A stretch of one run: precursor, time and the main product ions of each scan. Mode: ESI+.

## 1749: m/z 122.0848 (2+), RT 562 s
122.085   313; 75.076   999

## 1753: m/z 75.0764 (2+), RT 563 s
75.076   999; 73.061   10; 72.249   6

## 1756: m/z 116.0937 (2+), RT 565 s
70.066   999

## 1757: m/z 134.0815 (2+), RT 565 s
153.807   38; 134.082   159; 131.862   34; 116.071   346; 96.224   35; 88.076   232; 86.367   34; 86.210   36; 82.378   42; 78.839   43; 78.835   35; 78.814   37; 75.496   36; 70.066   999

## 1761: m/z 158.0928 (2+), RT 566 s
158.093   999; 153.713   7; 141.066   8; 117.075   47; 116.071   23; 115.087   8; 112.087   262; 95.061   18; 85.077   7; 84.045   10; 71.069   34; 71.050   11; 70.066   329; 68.050   7

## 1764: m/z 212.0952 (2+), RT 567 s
212.095   999; 209.051   6; 168.069   11; 123.011   35; 90.092   34; 88.076   16; 72.082   45; 70.066   6; 59.050   12; 58.066   62

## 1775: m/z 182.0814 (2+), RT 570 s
182.079   100; 165.055   710; 147.044   170; 136.076   999; 123.044   262; 119.049   209; 118.066   16; 109.076   16; 107.049   27; 95.050   161; 91.055   480; 65.039   15

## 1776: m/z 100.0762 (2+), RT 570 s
107.872   9; 100.076   999; 93.480   7; 86.356   8; 85.180   9; 83.086   22; 82.066   33; 81.484   7; 77.938   9; 74.852   7; 72.082   11; 72.045   8; 56.050   114; 55.055   24

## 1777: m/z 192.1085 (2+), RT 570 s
192.109   138; 174.086   759; 156.075   131; 146.081   488; 145.100   999; 130.068   279; 128.071   81; 127.076   197; 102.055   85; 101.070   209; 100.076   156; 98.078   480; 82.066   49; 56.050   62

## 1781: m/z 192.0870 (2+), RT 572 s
192.087   113; 174.086   736; 156.075   146; 146.081   373; 145.100   999; 130.068   291; 128.071   61; 127.076   233; 114.073   37; 102.056   65; 101.070   188; 100.076   125; 98.078   493; 56.050   56

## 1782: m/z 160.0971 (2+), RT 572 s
160.097   999; 142.087   280; 114.092   199; 97.065   13; 96.081   497; 85.805   8; 85.782   10; 82.015   11; 82.009   8; 79.055   10; 78.484   9; 70.066   9; 69.071   30; 55.055   182

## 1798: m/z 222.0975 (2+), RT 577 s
204.087   511; 186.076   494; 168.066   407; 162.022   140; 144.066   427; 138.055   999; 126.055   445; 98.061   68; 96.045   233; 84.045   270; 81.776   52; 81.770   54; 78.261   51; 69.035   53

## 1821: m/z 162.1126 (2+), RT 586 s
162.113   999; 103.040   123; 102.092   57; 85.029   69; 60.082   111; 59.074   7; 58.066   9; 57.034   14

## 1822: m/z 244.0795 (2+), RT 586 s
244.080   999; 227.103   55; 227.067   37; 226.068   111; 209.056   38; 203.051   14; 186.075   33; 153.713   19; 147.077   224; 130.051   16; 84.045   54; 82.189   13; 77.940   16; 70.066   450

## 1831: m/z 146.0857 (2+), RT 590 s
87.045   999; 60.082   571; 58.066   18

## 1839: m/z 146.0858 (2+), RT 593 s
87.045   999; 60.082   546

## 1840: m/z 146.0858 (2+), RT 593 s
87.045   999; 60.082   497; 58.066   15

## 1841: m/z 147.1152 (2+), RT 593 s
88.048   999; 87.045   818; 61.085   416; 60.082   578

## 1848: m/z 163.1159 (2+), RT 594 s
163.116   999; 104.043   63; 103.095   37; 103.040   59; 102.092   21; 89.060   22; 86.033   33; 85.029   30; 81.434   9; 77.965   7; 77.940   10; 71.601   7; 61.085   37; 60.082   56

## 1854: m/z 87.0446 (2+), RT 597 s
98.841   23; 87.045   999; 84.477   23; 82.150   30; 82.120   24; 82.089   24; 78.586   24; 78.556   24; 78.516   26; 78.509   24; 78.500   28; 77.931   24; 75.214   23; 75.209   24

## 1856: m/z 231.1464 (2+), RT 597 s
231.145   999; 214.119   131; 213.134   11; 175.120   64; 172.097   124; 171.113   62; 158.092   44; 116.071   37; 115.087   43; 113.071   32; 112.087   25; 72.082   25; 71.050   35; 70.066   270

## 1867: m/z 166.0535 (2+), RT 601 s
166.053   300; 149.027   223; 121.775   15; 120.082   60; 102.056   189; 102.023   19; 86.054   15; 82.273   18; 78.736   21; 77.937   17; 75.027   240; 74.061   16; 74.024   999; 56.050   319

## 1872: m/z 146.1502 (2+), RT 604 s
87.045   999; 79.438   11; 76.093   12; 72.955   11; 60.082   533; 58.066   14

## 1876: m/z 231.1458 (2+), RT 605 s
231.145   999; 214.119   147; 175.119   68; 172.097   148; 171.113   57; 158.093   64; 116.071   45; 115.087   40; 113.071   38; 112.087   57; 72.082   33; 71.050   27; 70.066   302; 60.057   33

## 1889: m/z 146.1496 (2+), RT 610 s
87.045   999; 86.673   12; 82.895   11; 79.332   12; 79.302   12; 77.940   12; 75.972   13; 60.082   556

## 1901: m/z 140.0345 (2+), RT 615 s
159.063   16; 140.034   999; 112.040   676; 98.374   20; 96.221   19; 93.734   18; 93.593   18; 89.483   17; 89.439   16; 89.297   18; 86.361   19; 85.315   17; 81.667   20; 74.889   17

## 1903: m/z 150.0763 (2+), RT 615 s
152.930   25; 150.076   548; 132.066   355; 114.055   73; 104.071   999; 96.224   19; 86.061   482; 75.093   18; 74.061   22; 72.045   94; 71.998   18; 60.045   22; 58.066   127; 56.050   138

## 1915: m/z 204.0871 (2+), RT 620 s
204.085   289; 186.088   44; 158.081   148; 148.061   439; 130.106   76; 130.050   999; 129.103   44; 114.056   48; 102.056   182; 85.085   79; 84.081   75; 84.045   639; 57.035   63; 56.050   54

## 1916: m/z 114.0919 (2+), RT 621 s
114.092   999; 96.082   59; 86.061   12; 85.976   10; 85.917   10; 85.912   11; 82.281   10; 79.055   65; 78.647   10; 78.594   10; 75.298   10; 69.071   55; 68.050   10; 54.123   9

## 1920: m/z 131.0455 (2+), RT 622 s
131.045   999; 107.876   20; 103.051   25; 98.226   17; 93.669   20; 88.040   116; 85.353   18; 85.324   17; 85.040   24; 78.099   17; 77.940   18; 70.029   25; 60.045   238; 58.934   18

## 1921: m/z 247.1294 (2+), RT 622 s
247.131   173; 229.119   550; 211.108   68; 183.113   522; 148.061   374; 124.087   111; 118.087   197; 102.056   40; 84.082   88; 84.045   357; 77.939   25; 72.082   999; 56.050   31; 55.055   115

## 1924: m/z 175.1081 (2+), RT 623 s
175.108   325; 154.191   27; 129.103   111; 116.071   117; 112.076   999; 86.481   35; 86.443   27; 86.338   31; 82.680   38; 79.125   38; 79.091   29; 77.938   28; 75.790   35; 70.066   980

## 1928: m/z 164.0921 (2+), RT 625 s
164.092   999; 146.081   249; 129.055   94; 128.071   91; 123.041   30; 118.087   237; 118.035   45; 107.885   34; 100.025   204; 88.040   31; 82.015   32; 68.050   41; 60.045   149; 56.050   682

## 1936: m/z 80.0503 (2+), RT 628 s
80.050   999; 53.039   14

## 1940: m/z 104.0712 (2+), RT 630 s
104.071   631; 96.229   34; 86.061   999; 82.687   33; 79.156   40; 78.980   34; 77.947   35; 75.683   41; 72.696   36; 72.665   34; 72.562   48; 70.699   36; 58.066   160; 57.034   463

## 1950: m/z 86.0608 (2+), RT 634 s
96.216   111; 94.346   89; 86.061   812; 82.081   88; 78.615   91; 78.562   117; 78.550   123; 77.934   118; 75.355   97; 75.292   86; 72.196   96; 72.162   103; 57.034   999; 54.122   100

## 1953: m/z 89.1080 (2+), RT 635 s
72.082   999; 72.045   27

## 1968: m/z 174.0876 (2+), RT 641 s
174.087   902; 156.077   999; 130.098   106; 115.039   65; 114.055   668; 112.087   211; 107.879   27; 97.029   68; 71.050   60; 70.066   303; 68.050   29; 60.057   212; 58.936   24; 55.019   109

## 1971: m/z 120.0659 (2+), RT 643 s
139.831   19; 121.776   26; 120.066   149; 107.871   25; 102.055   179; 85.900   20; 84.045   25; 82.297   19; 78.990   21; 77.936   26; 75.757   21; 74.061   999; 58.930   20; 56.050   524

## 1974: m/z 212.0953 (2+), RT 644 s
212.095   999; 168.069   9; 123.011   29; 90.092   30; 88.076   13; 72.082   40; 59.050   7; 58.066   54

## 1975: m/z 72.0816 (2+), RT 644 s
86.359   6; 85.844   5; 82.055   5; 78.573   6; 75.255   8; 75.250   5; 75.235   7; 72.082   999; 69.238   7; 69.234   6; 66.464   6; 63.915   5; 55.055   17; 54.125   7

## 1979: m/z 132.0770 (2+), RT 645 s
132.077   989; 115.076   12; 114.092   32; 114.067   20; 107.873   10; 90.056   999; 87.056   31; 86.097   70; 70.066   23; 69.071   29

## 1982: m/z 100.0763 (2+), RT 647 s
107.872   7; 100.076   999; 85.979   7; 83.086   26; 82.248   9; 82.242   7; 82.066   38; 78.646   7; 75.335   9; 75.320   9; 72.082   11; 70.692   8; 56.050   104; 55.055   30

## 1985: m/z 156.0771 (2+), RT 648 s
156.077   383; 138.066   35; 110.072   999; 95.061   68; 93.045   94; 83.061   163; 82.053   40; 81.046   11; 58.066   11; 56.050   23

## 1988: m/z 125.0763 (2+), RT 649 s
125.077   86; 107.066   312; 103.665   13; 103.656   12; 94.082   14; 89.056   22; 86.358   13; 85.721   12; 85.580   14; 78.563   11; 78.427   12; 78.407   12; 78.068   999; 60.057   571

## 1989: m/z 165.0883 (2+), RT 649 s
165.088   447; 118.080   999; 102.072   66; 100.056   101; 89.069   148; 88.061   43; 87.053   17; 60.057   25

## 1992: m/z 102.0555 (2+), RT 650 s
104.407   26; 102.056   196; 96.217   27; 86.352   23; 84.045   107; 82.504   24; 79.002   25; 78.959   26; 78.934   30; 78.928   23; 75.897   32; 75.678   24; 70.689   25; 56.050   999

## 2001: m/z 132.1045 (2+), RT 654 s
115.051   13; 114.066   26; 90.056   999; 87.056   37

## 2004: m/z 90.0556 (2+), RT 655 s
104.628   54; 90.056   999; 86.358   80; 79.166   64; 79.143   53; 77.935   71; 75.885   59; 73.085   564; 72.663   55; 72.600   62; 72.596   73; 72.082   859; 70.691   61; 62.008   59

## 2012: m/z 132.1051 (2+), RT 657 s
115.051   16; 114.067   26; 90.056   999; 87.056   35

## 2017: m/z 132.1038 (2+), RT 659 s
115.051   15; 114.066   29; 90.056   999; 87.056   38

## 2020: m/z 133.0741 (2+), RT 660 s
116.054   20; 115.070   30; 91.059   999; 90.056   537; 88.059   29; 87.056   19

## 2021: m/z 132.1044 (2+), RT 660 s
115.050   13; 114.067   28; 90.056   999; 87.056   37

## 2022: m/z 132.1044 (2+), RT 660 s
115.051   16; 114.067   27; 90.056   999; 87.056   28

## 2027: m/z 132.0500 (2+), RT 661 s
115.051   15; 114.067   26; 90.056   999; 87.056   39

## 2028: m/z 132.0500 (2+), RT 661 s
115.050   14; 114.066   27; 90.056   999; 87.056   34; 86.072   10

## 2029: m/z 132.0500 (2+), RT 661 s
115.051   16; 114.067   25; 90.056   999; 87.056   34

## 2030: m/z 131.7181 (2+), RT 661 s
115.051   18; 114.067   33; 90.056   999; 87.056   45

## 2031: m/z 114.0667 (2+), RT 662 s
114.067   999; 107.872   11; 96.081   28; 94.424   9; 86.358   10; 86.072   82; 86.011   9; 82.186   11; 79.055   43; 78.700   11; 78.694   14; 72.045   15; 69.357   9; 69.071   15

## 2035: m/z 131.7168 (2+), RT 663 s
115.050   16; 114.067   31; 90.056   999; 87.056   47

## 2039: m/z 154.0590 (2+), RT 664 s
154.059   72; 136.048   999

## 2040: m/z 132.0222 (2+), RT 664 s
115.051   13; 114.067   25; 90.056   999; 87.056   41

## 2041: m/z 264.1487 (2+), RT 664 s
133.081   718; 132.077   999; 91.059   58; 90.056   155; 85.433   10

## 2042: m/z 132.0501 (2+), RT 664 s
115.051   17; 114.067   28; 90.056   999; 87.056   36

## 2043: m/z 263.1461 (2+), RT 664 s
132.077   999; 90.056   136

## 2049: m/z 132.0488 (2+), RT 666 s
115.051   10; 114.067   31; 90.056   999; 87.056   37

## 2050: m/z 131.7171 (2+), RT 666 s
115.051   17; 114.067   33; 90.056   999; 87.056   45

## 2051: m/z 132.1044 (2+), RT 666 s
115.051   16; 114.066   27; 90.056   999; 87.056   35

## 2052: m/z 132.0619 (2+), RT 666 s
115.051   16; 114.067   22; 90.056   999; 87.056   39

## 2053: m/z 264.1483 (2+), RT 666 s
133.081   681; 132.077   999; 107.883   10; 96.229   10; 91.059   77; 90.056   166; 77.944   11

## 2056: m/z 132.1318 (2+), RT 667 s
115.051   17; 114.067   25; 90.056   999; 87.056   26

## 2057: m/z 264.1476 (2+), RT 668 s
133.081   708; 132.077   999; 91.059   70; 90.056   165; 86.362   10

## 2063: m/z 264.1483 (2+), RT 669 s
133.081   721; 132.077   999; 91.059   63; 90.056   149; 85.991   12

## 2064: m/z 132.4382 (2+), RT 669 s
115.070   28; 96.228   17; 91.059   999; 90.056   579; 89.388   16; 88.059   26; 85.568   17; 85.344   24; 81.599   18; 78.091   17; 77.947   20; 74.893   17; 71.712   17; 70.699   17

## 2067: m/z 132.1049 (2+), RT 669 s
115.050   16; 114.067   24; 90.056   999; 87.056   28

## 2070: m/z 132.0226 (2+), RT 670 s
115.051   15; 114.067   30; 90.056   999; 87.056   43

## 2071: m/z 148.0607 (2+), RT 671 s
148.060   140; 88.040   999; 70.029   56

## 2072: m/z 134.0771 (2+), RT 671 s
117.054   14; 116.071   20; 114.066   18; 92.060   999; 91.059   152; 90.055   24; 89.060   20; 87.056   21

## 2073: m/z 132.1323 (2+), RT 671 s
115.050   12; 114.067   25; 90.056   999; 87.056   33

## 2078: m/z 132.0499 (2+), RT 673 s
115.051   15; 114.067   24; 90.056   999; 87.056   38

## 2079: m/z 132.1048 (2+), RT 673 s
115.050   18; 114.067   26; 90.056   999; 87.056   35

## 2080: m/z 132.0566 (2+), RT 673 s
115.051   19; 114.067   29; 90.056   999; 87.056   35

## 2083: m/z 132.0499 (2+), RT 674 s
115.051   11; 114.066   30; 90.056   999; 87.056   32

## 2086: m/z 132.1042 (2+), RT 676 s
115.051   13; 114.067   26; 90.056   999; 87.056   33

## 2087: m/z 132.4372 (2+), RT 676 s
154.219   19; 121.779   22; 98.629   18; 91.059   999; 90.056   651; 89.459   20; 88.059   34; 86.362   18; 85.663   25; 85.387   22; 81.752   17; 78.132   21; 77.939   23; 74.893   27

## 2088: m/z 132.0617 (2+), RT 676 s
115.051   16; 114.067   30; 90.056   999; 87.056   39

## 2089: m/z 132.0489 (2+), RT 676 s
115.050   16; 114.067   22; 90.056   999; 87.056   35

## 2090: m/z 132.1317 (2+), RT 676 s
115.050   16; 114.067   25; 90.056   999; 87.056   37

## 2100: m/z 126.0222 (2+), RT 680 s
126.022   999; 108.996   16; 108.012   428

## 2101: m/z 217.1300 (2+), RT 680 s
217.130   999; 200.103   141; 175.120   49; 158.081   177; 157.097   76; 116.071   45; 115.087   54; 113.071   46; 112.087   48; 74.024   29; 72.082   41; 71.050   40; 70.066   317; 60.057   32

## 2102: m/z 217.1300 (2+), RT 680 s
217.130   999; 200.103   157; 175.121   49; 158.081   180; 157.097   81; 116.071   37; 115.087   48; 113.071   48; 112.088   34; 85.068   11; 74.024   14; 72.081   33; 71.050   48; 70.066   291

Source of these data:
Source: Homo sapiens
MS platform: Thermo Q Exactive HF hybrid Orbitrap
Study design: Global polar stool metabolomics in children at high risk of peanut allergy, comparing those who developed peanut allergy with those who stayed tolerant. Stool was sampled in infancy and again in mid-childhood from the same children.
Sample: material: feces; time: infancy; clinical group: not peanut allergic (tolerant); allergic infant: Tolerant infant; chromatography: HILIC; SeQuant ZIC-pHILIC (150 x 2.1 mm,5um)
Project: Stool global metabolite levels in peanut allergy (Part 2)
